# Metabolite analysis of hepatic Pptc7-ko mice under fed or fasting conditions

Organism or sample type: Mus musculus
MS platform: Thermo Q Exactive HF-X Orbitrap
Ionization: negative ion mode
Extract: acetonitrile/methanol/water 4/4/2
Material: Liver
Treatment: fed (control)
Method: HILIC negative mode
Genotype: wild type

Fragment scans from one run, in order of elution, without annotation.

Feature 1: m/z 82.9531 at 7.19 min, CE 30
{"mz": [82.9532, 66.9582, 55.0179],
 "rel": [100, 4, 1]}

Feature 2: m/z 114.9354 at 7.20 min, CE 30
{"mz": [114.9354, 114.8557, 115.0129, 115.0294, 115.0756, 115.0182, 115.0392],
 "rel": [100, 2, 1, 1, 1, 1, 1]}

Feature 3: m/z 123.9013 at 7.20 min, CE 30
{"mz": [123.9012, 124.0068, 123.9930, 124.0393, 123.9873],
 "rel": [100, 1, 1, 1, 1]}

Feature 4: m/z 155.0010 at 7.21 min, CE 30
{"mz": [59.0128, 136.9360],
 "rel": [100, 2]}

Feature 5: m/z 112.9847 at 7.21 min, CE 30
{"mz": [68.9947, 112.9842],
 "rel": [100, 7]}

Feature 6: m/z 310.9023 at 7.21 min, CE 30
{"mz": [274.8813, 292.8919, 232.9248],
 "rel": [100, 57, 4]}

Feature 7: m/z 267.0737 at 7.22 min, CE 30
{"mz": [135.0305, 267.0738],
 "rel": [100, 78]}

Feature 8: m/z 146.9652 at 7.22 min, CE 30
{"mz": [61.9873, 57.9746, 61.9559, 110.0257, 67.0005, 85.8785, 85.8754],
 "rel": [100, 10, 3, 2, 2, 2, 2]}

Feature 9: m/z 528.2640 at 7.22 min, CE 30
{"mz": [226.9520, 448.3082, 339.0679, 386.8489, 239.8483],
 "rel": [100, 98, 45, 44, 43]}

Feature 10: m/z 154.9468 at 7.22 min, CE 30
{"mz": [59.0128, 154.9467, 136.9360],
 "rel": [100, 31, 2]}

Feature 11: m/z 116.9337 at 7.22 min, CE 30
{"mz": [116.9335, 99.9249, 90.0169, 71.0491, 59.0127],
 "rel": [100, 4, 1, 1, 1]}

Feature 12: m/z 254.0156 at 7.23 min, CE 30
{"mz": [61.9873],
 "rel": [100]}

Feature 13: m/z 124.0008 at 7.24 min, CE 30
{"mz": [79.9563, 94.9799],
 "rel": [100, 75]}

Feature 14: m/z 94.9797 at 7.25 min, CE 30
{"mz": [76.9691, 94.9798, 79.9564],
 "rel": [100, 52, 2]}

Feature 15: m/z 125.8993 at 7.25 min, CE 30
{"mz": [125.8991, 125.9941],
 "rel": [100, 1]}

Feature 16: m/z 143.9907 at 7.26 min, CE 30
{"mz": [61.9873, 74.0238, 100.0758, 101.9723, 130.0314, 75.0618, 94.8842],
 "rel": [100, 65, 7, 6, 6, 6, 6]}

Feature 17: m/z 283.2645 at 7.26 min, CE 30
{"mz": [283.2645, 201.0252, 59.0128],
 "rel": [100, 6, 2]}

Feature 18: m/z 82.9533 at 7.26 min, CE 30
{"mz": [82.9532, 66.9582],
 "rel": [100, 4]}

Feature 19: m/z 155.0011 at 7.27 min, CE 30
{"mz": [59.0128],
 "rel": [100]}

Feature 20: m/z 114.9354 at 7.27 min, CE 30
{"mz": [114.9355, 115.0293, 114.9591],
 "rel": [100, 1, 1]}

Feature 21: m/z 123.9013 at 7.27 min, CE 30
{"mz": [123.9012, 124.0064, 123.9269],
 "rel": [100, 1, 1]}

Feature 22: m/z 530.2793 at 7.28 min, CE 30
{"mz": [530.2800, 227.2602, 61.9873, 405.8754, 301.0417, 378.1302, 409.2775, 82.0779],
 "rel": [100, 3, 3, 3, 2, 2, 2, 2]}

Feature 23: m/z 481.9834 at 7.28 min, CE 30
{"mz": [235.9735, 141.0162, 59.0129, 61.9873, 219.9773, 227.2487, 284.2678, 191.9831, 178.8360, 389.8350, 285.2726, 70.0681, 128.0674],
 "rel": [100, 42, 29, 11, 8, 7, 6, 5, 3, 3, 3, 2, 2]}

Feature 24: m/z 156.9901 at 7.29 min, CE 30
{"mz": [59.0128, 112.9216],
 "rel": [100, 3]}

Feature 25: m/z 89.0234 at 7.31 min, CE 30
{"mz": [89.0235, 71.0129, 87.0079, 62.0026],
 "rel": [100, 3, 2, 1]}

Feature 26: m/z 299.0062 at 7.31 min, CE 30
{"mz": [217.0029, 59.0128, 174.9919],
 "rel": [100, 21, 14]}

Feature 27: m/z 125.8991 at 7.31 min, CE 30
{"mz": [125.8992, 125.9935],
 "rel": [100, 2]}

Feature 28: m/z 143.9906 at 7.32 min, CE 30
{"mz": [61.9873, 74.0237, 100.0759, 75.8926, 125.9906, 99.0709],
 "rel": [100, 99, 13, 8, 7, 6]}

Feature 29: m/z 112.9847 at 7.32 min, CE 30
{"mz": [68.9947, 112.9843],
 "rel": [100, 8]}

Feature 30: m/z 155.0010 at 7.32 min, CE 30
{"mz": [59.0128],
 "rel": [100]}

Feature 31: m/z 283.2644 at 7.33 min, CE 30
{"mz": [283.2646, 201.0252, 59.0128],
 "rel": [100, 7, 2]}

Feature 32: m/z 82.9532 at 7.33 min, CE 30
{"mz": [82.9532, 66.9582, 55.0179],
 "rel": [100, 4, 1]}

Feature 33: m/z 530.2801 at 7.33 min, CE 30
{"mz": [530.2801, 227.2661, 227.2552, 65.0218, 467.2262, 471.6685, 501.5099, 458.0591, 119.8781, 67.0190],
 "rel": [100, 7, 6, 4, 4, 4, 4, 4, 3, 3]}

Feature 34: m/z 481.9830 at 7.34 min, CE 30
{"mz": [235.9736, 141.0162, 59.0127, 219.9769, 227.2474, 191.9831, 61.9872, 284.2670, 227.2641, 453.9109, 69.0988, 133.9636, 133.9369, 395.3556, 102.0779, 439.9861, 220.9846],
 "rel": [100, 33, 31, 6, 5, 5, 5, 4, 3, 3, 3, 3, 3, 3, 3, 2, 2]}

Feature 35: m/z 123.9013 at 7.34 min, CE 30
{"mz": [123.9012, 94.9798],
 "rel": [100, 1]}

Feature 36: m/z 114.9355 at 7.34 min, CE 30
{"mz": [114.9355, 71.0492],
 "rel": [100, 1]}

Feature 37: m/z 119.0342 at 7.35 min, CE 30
{"mz": [79.9564, 94.0290, 93.0336, 69.0157, 89.9455],
 "rel": [100, 64, 41, 38, 35]}

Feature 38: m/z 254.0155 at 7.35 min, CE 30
{"mz": [61.9873],
 "rel": [100]}

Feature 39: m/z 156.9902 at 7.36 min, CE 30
{"mz": [59.0128, 112.9216],
 "rel": [100, 4]}

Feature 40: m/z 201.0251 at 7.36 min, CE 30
{"mz": [59.0128, 201.0252, 157.0350, 159.0143],
 "rel": [100, 31, 12, 2]}
